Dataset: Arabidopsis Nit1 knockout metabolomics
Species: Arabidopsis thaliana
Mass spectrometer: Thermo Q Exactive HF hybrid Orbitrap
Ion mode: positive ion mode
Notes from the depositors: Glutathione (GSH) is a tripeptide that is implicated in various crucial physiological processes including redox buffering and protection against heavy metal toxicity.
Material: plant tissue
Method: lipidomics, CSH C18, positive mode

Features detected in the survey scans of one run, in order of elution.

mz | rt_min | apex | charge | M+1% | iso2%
217.195 | 10.69 | 5.7e5 | - | - | -
271.242 | 10.69 | 5.6e5 | - | - | -
698.663 | 10.69 | 5.4e5 | - | - | -
175.149 | 10.71 | 9.7e5 | - | - | -
173.659 | 10.72 | 1.7e6 | - | - | -
299.274 | 10.72 | 1.4e6 | 1 | 31 | -
285.258 | 10.72 | 1.3e6 | - | - | -
161.133 | 10.72 | 1.3e6 | - | - | -
367.268 | 10.72 | 1.3e6 | - | - | -
243.211 | 10.72 | 1.2e6 | - | - | -
173.664 | 10.72 | 1.2e6 | - | - | -
173.910 | 10.72 | 8.5e5 | - | - | -
203.180 | 10.72 | 8.3e5 | - | - | -
327.305 | 10.72 | 8.0e5 | - | - | -
716.584 | 10.72 | 7.7e5 | 1 | 47 | -
721.662 | 10.72 | 6.2e5 | - | - | -
1076.007 | 10.72 | 5.7e5 | - | - | -
189.164 | 10.72 | 5.3e5 | - | - | -
131.163 | 10.72 | 2.2e6 | - | - | -
214.074 | 10.72 | 6.9e5 | - | - | -
214.102 | 10.73 | 1.5e6 | - | - | -
747.609 | 10.75 | 1.8e6 | 1 | 65 | 27
998.803 | 10.75 | 1.4e6 | - | - | -
778.745 | 10.75 | 9.5e5 | 1 | 58 | 15
708.667 | 10.75 | 7.3e5 | 1 | 44 | -
808.550 | 10.75 | 6.3e5 | 1 | 65 | -
795.700 | 10.75 | 5.7e5 | 1 | 68 | -
613.572 | 10.75 | 5.4e5 | 1 | 55 | -
850.786 | 10.75 | 5.4e5 | 1 | 53 | -
885.747 | 10.76 | 7.1e5 | 1 | 76 | -
997.800 | 10.77 | 2.1e6 | - | - | -
395.368 | 10.77 | 1.3e6 | 1 | 36 | -
738.714 | 10.77 | 9.1e5 | 1 | 62 | 21
876.803 | 10.77 | 6.5e5 | - | - | -
999.806 | 10.77 | 5.7e5 | 1 | 47 | -
411.400 | 10.78 | 1.1e6 | 1 | 35 | -
749.697 | 10.80 | 9.3e5 | - | - | -
409.383 | 10.82 | 2.8e6 | 1 | 38 | -
902.819 | 10.82 | 1.3e6 | 1 | 62 | 25
713.622 | 10.82 | 8.0e5 | 1 | 48 | 17
750.701 | 10.82 | 6.5e5 | - | - | -
907.773 | 10.82 | 5.3e5 | 1 | 78 | -
933.790 | 10.82 | 5.3e5 | 1 | 66 | -
928.834 | 10.82 | 1.2e6 | 1 | 68 | 32
830.777 | 10.82 | 5.7e5 | 1 | 55 | -
131.163 | 10.83 | 2.6e6 | - | - | -
150.027 | 10.85 | 3.6e6 | - | - | -
324.217 | 10.85 | 1.1e6 | 1 | 23 | -
424.794 | 10.86 | 3.6e6 | 2 | 54 | -
848.582 | 10.86 | 1.4e6 | 1 | 54 | 19
477.446 | 10.86 | 6.4e5 | 1 | 34 | -
413.267 | 10.87 | 2.9e6 | - | - | -
822.566 | 10.87 | 5.9e5 | - | - | -
954.850 | 10.87 | 5.3e5 | 1 | 83 | 31
214.102 | 10.88 | 1.4e6 | - | - | -
141.001 | 10.89 | 4.6e6 | - | - | -
217.089 | 10.89 | 1.2e6 | - | - | -
159.031 | 10.89 | 9.6e5 | - | - | -
411.786 | 10.90 | 1.5e6 | 2 | 56 | -
701.622 | 10.92 | 1.5e6 | 1 | 58 | 12
983.821 | 10.92 | 1.3e6 | 1 | 65 | 28
978.865 | 10.93 | 5.0e6 | 1 | 77 | 30
696.667 | 10.93 | 1.6e6 | 1 | 57 | 16
399.400 | 10.93 | 5.4e5 | 1 | 30 | -
131.163 | 10.93 | 2.7e6 | - | - | -
868.829 | 10.96 | 1.4e6 | - | - | -
890.764 | 10.96 | 5.9e5 | 1 | 63 | 13
423.399 | 10.96 | 3.3e6 | 1 | 36 | 7
913.779 | 10.96 | 2.2e6 | 1 | 82 | 25
403.771 | 10.96 | 1.9e6 | 2 | 51 | -
409.383 | 10.96 | 1.4e6 | 1 | 40 | -
613.572 | 10.96 | 1.2e6 | 1 | 58 | 9
383.368 | 10.96 | 1.1e6 | 1 | 34 | -
939.913 | 10.96 | 8.8e5 | 1 | 63 | 22
806.535 | 10.98 | 2.2e6 | 1 | 62 | -
830.777 | 10.98 | 1.2e6 | 1 | 74 | 16
150.027 | 10.99 | 3.9e6 | 1 | 4 | -
784.550 | 10.99 | 5.6e5 | - | - | -
129.102 | 11.01 | 5.8e5 | - | - | -
131.163 | 11.02 | 2.7e6 | - | - | -
163.133 | 11.02 | 2.0e6 | - | - | -
844.792 | 11.03 | 8.5e5 | 1 | 78 | -
562.536 | 11.04 | 1.4e6 | 1 | 44 | 5
395.368 | 11.05 | 1.1e6 | 1 | 38 | -
726.714 | 11.05 | 9.1e5 | 1 | 59 | 18
463.431 | 11.05 | 8.6e5 | 1 | 48 | -
325.290 | 11.05 | 7.4e5 | 1 | 25 | -
839.705 | 11.05 | 5.9e5 | 1 | 66 | 31
339.305 | 11.05 | 5.5e5 | - | - | -
421.383 | 11.05 | 5.3e5 | - | - | -
327.305 | 11.05 | 8.7e5 | 1 | 30 | -
150.027 | 11.08 | 3.6e6 | - | - | -
425.802 | 11.09 | 4.2e6 | 2 | 55 | -
850.597 | 11.09 | 1.6e6 | 1 | 56 | 13
780.760 | 11.09 | 6.2e5 | 1 | 38 | -
317.115 | 11.09 | 6.1e5 | 1 | 11 | -
913.779 | 11.10 | 1.5e6 | 1 | 75 | 23
410.778 | 11.10 | 7.3e5 | 2 | 51 | -
141.001 | 11.11 | 4.4e6 | - | - | -
214.102 | 11.11 | 1.3e6 | - | - | -
216.095 | 11.11 | 1.1e6 | - | - | -
279.142 | 11.11 | 5.6e5 | - | - | -
1025.831 | 11.14 | 2.5e6 | 1 | 65 | 27
747.609 | 11.14 | 1.8e6 | 1 | 59 | 23
953.811 | 11.14 | 9.7e5 | 1 | 75 | 38
327.305 | 11.14 | 9.3e5 | - | - | -
696.667 | 11.14 | 8.8e5 | 1 | 59 | -
409.384 | 11.14 | 8.4e5 | 1 | 43 | -
990.939 | 11.14 | 6.0e5 | 1 | 68 | 30
285.258 | 11.14 | 5.5e5 | 1 | 16 | -
562.536 | 11.14 | 1.4e6 | 1 | 46 | 13
681.634 | 11.14 | 5.9e5 | 1 | 43 | -
1091.958 | 11.14 | 5.4e5 | 1 | 38 | -
279.145 | 11.14 | 5.3e5 | - | - | -
380.280 | 11.15 | 9.6e5 | - | - | -
904.834 | 11.15 | 5.7e5 | 1 | 59 | -
150.027 | 11.16 | 3.7e6 | - | - | -
930.850 | 11.16 | 8.2e5 | 1 | 70 | -
279.153 | 11.17 | 1.1e6 | 1 | 14 | -
214.102 | 11.17 | 9.9e5 | - | - | -
149.020 | 11.17 | 6.5e5 | - | - | -
956.866 | 11.19 | 7.5e5 | 1 | 78 | 29
1000.850 | 11.19 | 7.2e5 | 1 | 78 | 40
150.027 | 11.20 | 4.0e6 | - | - | -
404.779 | 11.20 | 2.7e6 | 2 | 51 | -
163.133 | 11.20 | 1.8e6 | - | - | -
808.550 | 11.21 | 3.0e6 | 1 | 55 | 16
414.270 | 11.21 | 7.5e5 | - | - | -
214.102 | 11.23 | 1.5e6 | - | - | -
858.807 | 11.24 | 1.4e6 | 1 | 67 | -
131.163 | 11.27 | 2.8e6 | - | - | -
425.296 | 11.27 | 7.2e5 | - | - | -
722.683 | 11.29 | 3.9e6 | 1 | 54 | 17
727.638 | 11.29 | 2.1e6 | 1 | 62 | 16
915.794 | 11.29 | 2.0e6 | 1 | 70 | 24
424.794 | 11.29 | 1.7e6 | - | - | -
613.572 | 11.29 | 9.7e5 | 1 | 57 | 16
848.581 | 11.29 | 5.5e5 | 1 | 64 | -
1006.897 | 11.30 | 1.4e6 | 1 | 78 | 31
411.786 | 11.30 | 1.2e6 | - | - | -
226.952 | 11.30 | 9.8e5 | - | - | -
492.405 | 11.30 | 5.8e5 | - | - | -
846.808 | 11.31 | 3.4e6 | 1 | 62 | 19
413.802 | 11.31 | 2.2e6 | 2 | 56 | -
191.071 | 11.31 | 1.2e6 | 1 | 13 | -
826.598 | 11.31 | 1.1e6 | 1 | 48 | 17
851.763 | 11.31 | 6.5e5 | 1 | 48 | -
167.034 | 11.31 | 5.6e5 | - | - | -
236.073 | 11.35 | 1.6e6 | - | - | -
859.811 | 11.36 | 2.1e6 | - | - | -
216.923 | 11.36 | 8.3e5 | - | - | -
863.763 | 11.36 | 8.3e5 | 1 | 74 | 19
900.846 | 11.36 | 6.3e5 | - | - | -
214.080 | 11.38 | 1.7e6 | - | - | -
858.808 | 11.39 | 2.7e6 | - | - | -
898.839 | 11.39 | 2.5e6 | 1 | 67 | -
860.814 | 11.39 | 5.6e5 | - | - | -
904.797 | 11.39 | 5.3e5 | 1 | 15 | -
916.798 | 11.39 | 1.0e6 | - | - | -
806.534 | 11.39 | 9.9e5 | 1 | 51 | -
403.771 | 11.39 | 6.1e5 | 2 | 54 | -
613.572 | 11.40 | 5.9e5 | 1 | 59 | -
910.839 | 11.41 | 5.3e6 | 1 | 68 | 24
323.197 | 11.41 | 6.0e5 | 1 | 25 | -
784.550 | 11.42 | 5.0e6 | 1 | 52 | 15
392.779 | 11.42 | 3.8e6 | 2 | 47 | -
915.795 | 11.42 | 1.3e6 | - | - | -
545.509 | 11.43 | 3.5e6 | 1 | 42 | 10
851.763 | 11.43 | 1.4e6 | 1 | 55 | 22
846.808 | 11.44 | 3.5e6 | 1 | 62 | 19
681.635 | 11.47 | 4.4e6 | 1 | 57 | 16
983.848 | 11.47 | 2.5e6 | 1 | 22 | -
997.816 | 11.47 | 9.5e5 | - | - | -
1004.909 | 11.47 | 8.9e5 | - | - | -
850.598 | 11.47 | 6.6e5 | 1 | 52 | -
244.217 | 11.47 | 6.1e5 | 2 | 31 | -
698.661 | 11.48 | 1.7e6 | - | - | -
214.074 | 11.48 | 6.5e5 | - | - | -
425.802 | 11.50 | 1.7e6 | 2 | 68 | -
699.665 | 11.50 | 8.5e5 | - | - | -
1003.897 | 11.50 | 7.1e5 | - | - | -
998.819 | 11.50 | 7.1e5 | 1 | 72 | -
1005.918 | 11.50 | 6.0e5 | 1 | 30 | -
141.001 | 11.53 | 4.1e6 | - | - | -
214.078 | 11.53 | 1.6e6 | - | - | -
397.384 | 11.57 | 1.9e6 | 1 | 30 | -
281.165 | 11.58 | 1.5e6 | - | - | -
848.823 | 11.61 | 2.8e6 | 1 | 72 | 18
808.551 | 11.61 | 1.8e6 | 1 | 49 | 14
891.795 | 11.61 | 1.5e6 | 1 | 67 | 26
912.855 | 11.61 | 1.5e6 | 1 | 69 | 29
1059.001 | 11.61 | 1.5e6 | 1 | 97 | 44
404.779 | 11.61 | 1.4e6 | 2 | 52 | -
613.572 | 11.61 | 1.3e6 | 1 | 49 | -
413.802 | 11.61 | 6.9e5 | 2 | 50 | -
551.556 | 11.61 | 5.8e5 | 1 | 49 | -
978.900 | 11.63 | 6.1e5 | 1 | 56 | -
1016.917 | 11.64 | 1.2e6 | 1 | 82 | 36
371.316 | 11.64 | 6.9e5 | - | - | -
447.348 | 11.65 | 5.4e5 | - | - | -
371.311 | 11.66 | 1.3e6 | - | - | -
367.409 | 11.66 | 1.1e6 | - | - | -
135.117 | 11.67 | 4.5e6 | 1 | 7 | -
273.258 | 11.67 | 1.8e6 | 1 | 15 | -
215.180 | 11.67 | 1.7e6 | - | - | -
247.242 | 11.67 | 1.5e6 | - | - | -
301.289 | 11.67 | 9.3e5 | - | - | -
131.086 | 11.67 | 8.1e5 | - | - | -
147.117 | 11.68 | 5.2e6 | 1 | 14 | -
175.148 | 11.68 | 4.8e6 | 1 | 13 | -
181.171 | 11.68 | 4.4e6 | - | - | -
257.227 | 11.68 | 4.0e6 | 1 | 19 | -
203.180 | 11.68 | 3.6e6 | 1 | 9 | -
707.672 | 11.68 | 3.4e6 | 1 | 47 | 24
149.133 | 11.68 | 3.3e6 | - | - | -
219.211 | 11.68 | 3.0e6 | 1 | 14 | -
181.176 | 11.68 | 2.8e6 | 2 | 13 | -
189.164 | 11.68 | 2.5e6 | 1 | 10 | -
233.227 | 11.68 | 2.5e6 | 1 | 13 | -
259.242 | 11.68 | 2.4e6 | 1 | 14 | -
181.422 | 11.68 | 2.4e6 | - | - | -
386.378 | 11.68 | 2.4e6 | 1 | 41 | -
287.274 | 11.68 | 2.2e6 | - | - | -
229.195 | 11.68 | 2.1e6 | - | - | -
205.196 | 11.68 | 1.9e6 | - | - | -
313.289 | 11.68 | 1.8e6 | 1 | 17 | -
217.195 | 11.68 | 1.5e6 | - | - | -
360.826 | 11.68 | 1.5e6 | - | - | -
181.427 | 11.68 | 1.5e6 | - | - | -
378.184 | 11.68 | 1.5e6 | - | - | -
285.258 | 11.68 | 1.4e6 | - | - | -
725.626 | 11.68 | 1.3e6 | - | - | -
241.195 | 11.68 | 1.2e6 | - | - | -
163.148 | 11.68 | 1.2e6 | - | - | -
245.227 | 11.68 | 1.1e6 | - | - | -
299.274 | 11.68 | 1.1e6 | - | - | -
737.696 | 11.68 | 1.1e6 | - | - | -
201.164 | 11.68 | 1.1e6 | - | - | -
745.627 | 11.68 | 9.8e5 | - | - | -
271.242 | 11.68 | 8.7e5 | - | - | -
179.180 | 11.68 | 8.0e5 | - | - | -
261.258 | 11.68 | 7.8e5 | - | - | -
159.117 | 11.68 | 7.6e5 | - | - | -
288.277 | 11.68 | 7.3e5 | - | - | -
133.101 | 11.68 | 1.4e6 | - | - | -
746.631 | 11.69 | 8.7e5 | - | - | -
193.195 | 11.69 | 8.5e5 | - | - | -
938.871 | 11.69 | 8.0e5 | 1 | 92 | -
187.148 | 11.69 | 6.8e5 | - | - | -
378.172 | 11.69 | 6.2e5 | - | - | -
751.708 | 11.70 | 8.3e5 | - | - | -
812.580 | 11.71 | 1.8e6 | 1 | 57 | -
406.794 | 11.71 | 8.6e5 | - | - | -
826.596 | 11.71 | 7.2e5 | - | - | -
413.802 | 11.72 | 1.2e6 | 2 | 49 | -
836.823 | 11.72 | 5.8e5 | 1 | 63 | -
912.855 | 11.72 | 9.3e5 | 1 | 88 | -
891.795 | 11.73 | 9.8e5 | 1 | 58 | 23
613.572 | 11.73 | 9.4e5 | 1 | 45 | -
952.886 | 11.74 | 2.1e6 | 1 | 75 | 30
931.826 | 11.74 | 1.1e6 | 1 | 66 | 21
226.952 | 11.75 | 6.5e5 | - | - | -
698.661 | 11.76 | 2.5e6 | 1 | 59 | 14
1005.915 | 11.76 | 1.1e6 | - | - | -
214.101 | 11.76 | 1.0e6 | - | - | -
999.830 | 11.76 | 8.7e5 | 1 | 77 | 34
425.802 | 11.76 | 7.0e5 | 2 | 39 | -
324.217 | 11.76 | 6.7e5 | - | - | -
784.550 | 11.77 | 3.5e6 | - | - | -
1006.921 | 11.77 | 1.2e6 | 1 | 44 | 8
244.721 | 11.77 | 8.3e5 | - | - | -
244.972 | 11.77 | 6.6e5 | - | - | -
392.779 | 11.78 | 2.1e6 | 2 | 48 | -
150.027 | 11.78 | 3.8e6 | - | - | -
785.553 | 11.79 | 1.8e6 | 1 | 24 | 4
545.509 | 11.80 | 1.7e6 | 1 | 42 | 5
874.839 | 11.80 | 1.5e6 | 1 | 75 | 29
619.619 | 11.80 | 1.2e6 | 1 | 51 | -
919.826 | 11.81 | 1.5e6 | 1 | 69 | 24
302.145 | 11.83 | 1.8e6 | 1 | 14 | -
908.866 | 11.83 | 9.4e5 | 1 | 63 | 19
216.923 | 11.83 | 5.7e5 | - | - | -
966.902 | 11.85 | 1.1e6 | 1 | 78 | 34
413.267 | 11.85 | 2.7e6 | 1 | 27 | 3
940.886 | 11.87 | 7.3e5 | 1 | 72 | -
1049.905 | 11.89 | 3.8e6 | 1 | 78 | 33
749.697 | 11.89 | 2.2e6 | 1 | 67 | 19
420.810 | 11.89 | 6.5e5 | 2 | 38 | -
1071.959 | 11.89 | 5.5e5 | 1 | 69 | -
824.823 | 11.90 | 1.4e6 | 1 | 59 | 16
766.724 | 11.90 | 7.5e5 | 1 | 70 | 22
840.613 | 11.90 | 7.3e5 | 1 | 46 | -
150.027 | 11.92 | 4.6e6 | - | - | -
131.163 | 11.92 | 3.0e6 | - | - | -
1127.064 | 11.93 | 2.1e6 | 1 | 77 | 36
214.102 | 11.93 | 1.4e6 | - | - | -
214.080 | 11.94 | 1.7e6 | - | - | -
369.352 | 11.95 | 1.3e6 | 1 | 25 | -
812.582 | 11.95 | 1.1e6 | 1 | 57 | 15
392.779 | 11.95 | 1.1e6 | 2 | 40 | -
952.908 | 11.95 | 9.2e5 | 1 | 95 | -
406.794 | 11.95 | 7.9e5 | 2 | 53 | -
941.888 | 11.95 | 5.4e5 | - | - | -
864.855 | 11.95 | 1.4e6 | 1 | 66 | -
784.550 | 11.95 | 1.4e6 | 1 | 51 | 19
613.572 | 11.95 | 9.6e5 | 1 | 52 | -
985.874 | 11.95 | 8.6e5 | 1 | 70 | 27
919.827 | 11.95 | 5.8e5 | 1 | 79 | -
339.305 | 11.95 | 5.3e5 | - | - | -
959.857 | 11.96 | 5.2e6 | 1 | 75 | 29
698.662 | 11.96 | 2.6e6 | 1 | 57 | -
149.019 | 11.96 | 7.8e5 | - | - | -
238.721 | 11.96 | 7.4e5 | - | - | -
409.384 | 11.96 | 5.7e5 | - | - | -
619.619 | 11.98 | 2.6e6 | 1 | 49 | 13
1017.290 | 11.98 | 9.1e5 | - | - | -
921.840 | 11.98 | 8.6e5 | 1 | 74 | -
1017.788 | 11.98 | 1.9e6 | 2 | 149 | -
1006.889 | 11.98 | 1.6e6 | 1 | 50 | -
1006.938 | 11.98 | 5.7e5 | 1 | 95 | 65
448.841 | 11.98 | 5.6e5 | - | - | -
896.674 | 11.98 | 5.3e5 | 1 | 62 | -
545.509 | 12.00 | 1.4e6 | 1 | 45 | -
902.870 | 12.00 | 1.0e6 | 1 | 78 | -
987.307 | 12.00 | 6.1e5 | 2 | 150 | -
894.660 | 12.00 | 5.8e5 | 1 | 52 | -
868.645 | 12.00 | 1.6e6 | 1 | 55 | -
434.825 | 12.00 | 1.0e6 | 2 | 78 | -
994.933 | 12.01 | 3.9e6 | 1 | 76 | 31
1020.949 | 12.01 | 1.1e6 | 1 | 90 | 34
749.697 | 12.02 | 3.4e6 | 1 | 63 | 19
1051.921 | 12.02 | 3.2e6 | 1 | 91 | 34
1054.299 | 12.02 | 1.6e6 | 2 | 157 | -
766.724 | 12.02 | 1.3e6 | 1 | 64 | -
968.918 | 12.03 | 8.2e5 | 1 | 67 | 35
1024.315 | 12.03 | 6.0e5 | 2 | 170 | -
840.613 | 12.03 | 5.9e5 | 1 | 67 | -
687.682 | 12.04 | 9.9e5 | 1 | 61 | 9
1091.308 | 12.05 | 4.0e6 | 2 | 196 | -
1061.825 | 12.06 | 1.2e6 | 2 | 176 | -
214.101 | 12.06 | 1.1e6 | - | - | -
1113.011 | 12.07 | 2.2e6 | 1 | 80 | 39
279.153 | 12.07 | 1.3e6 | - | - | -
1008.949 | 12.08 | 2.0e6 | 1 | 74 | 31
980.938 | 12.08 | 1.4e6 | 1 | 65 | -
429.373 | 12.08 | 1.1e6 | 1 | 32 | -
339.305 | 12.08 | 6.7e5 | - | - | -
1128.317 | 12.08 | 3.4e6 | 2 | 208 | -
896.675 | 12.08 | 2.5e6 | 1 | 62 | 24
448.841 | 12.08 | 1.9e6 | 2 | 68 | -
987.889 | 12.08 | 7.6e5 | 1 | 60 | -
1098.334 | 12.08 | 6.4e5 | 2 | 206 | -
613.572 | 12.09 | 2.3e6 | 1 | 46 | -
619.619 | 12.09 | 2.3e6 | 1 | 42 | 9
681.635 | 12.09 | 1.6e6 | 1 | 57 | 17
918.902 | 12.09 | 1.6e6 | 1 | 69 | 25
947.857 | 12.09 | 1.2e6 | 1 | 78 | 28
636.645 | 12.09 | 7.9e5 | - | - | -
630.598 | 12.09 | 6.9e5 | - | - | -
698.662 | 12.09 | 6.7e5 | 1 | 55 | -
1165.327 | 12.10 | 4.8e6 | - | - | -
1135.844 | 12.10 | 1.6e6 | 2 | 156 | -
868.645 | 12.10 | 9.1e5 | 1 | 63 | -
434.825 | 12.10 | 8.0e5 | 2 | 44 | -
129.700 | 12.10 | 6.6e5 | - | - | -
1048.980 | 12.11 | 3.9e6 | 1 | 78 | 34
1027.920 | 12.11 | 1.4e6 | 1 | 75 | 32
545.509 | 12.11 | 1.0e6 | 1 | 43 | -
451.358 | 12.11 | 8.2e5 | - | - | -
749.697 | 12.12 | 2.2e6 | 1 | 72 | 30
445.368 | 12.12 | 2.1e6 | 1 | 32 | -
1172.853 | 12.12 | 1.6e6 | 2 | 120 | -
766.724 | 12.12 | 1.1e6 | 1 | 56 | -
687.681 | 12.13 | 1.0e6 | 1 | 52 | -
543.493 | 12.13 | 1.1e6 | 1 | 39 | -
1115.027 | 12.14 | 2.0e6 | 1 | 87 | 46
535.431 | 12.14 | 1.6e6 | 1 | 43 | -
924.707 | 12.14 | 1.1e6 | 1 | 53 | -
930.901 | 12.14 | 1.1e6 | 1 | 67 | -
462.857 | 12.14 | 7.4e5 | - | - | -
896.675 | 12.15 | 1.2e6 | 1 | 53 | -
448.841 | 12.15 | 1.1e6 | 2 | 46 | -
996.949 | 12.15 | 2.1e6 | 1 | 82 | 43
1008.970 | 12.15 | 1.1e6 | 1 | 85 | -
339.305 | 12.15 | 6.1e5 | 1 | 18 | -
1010.964 | 12.17 | 5.2e6 | 1 | 80 | 32
613.572 | 12.17 | 1.8e6 | 1 | 59 | 6
975.888 | 12.17 | 7.4e5 | 1 | 69 | -
920.917 | 12.17 | 1.8e6 | 1 | 71 | 21
619.618 | 12.17 | 5.3e5 | - | - | -
1050.996 | 12.19 | 3.9e6 | 1 | 87 | 35
749.697 | 12.19 | 5.5e5 | 1 | 50 | -
141.001 | 12.20 | 4.6e6 | - | - | -
960.949 | 12.20 | 3.7e6 | 1 | 72 | 27
986.963 | 12.20 | 8.0e5 | - | - | -
687.682 | 12.20 | 5.9e5 | - | - | -
1091.028 | 12.21 | 9.8e5 | 1 | 108 | 53
1037.001 | 12.22 | 1.1e6 | 1 | 92 | -
1054.012 | 12.22 | 8.0e5 | - | - | -
339.305 | 12.22 | 6.0e5 | 1 | 34 | -
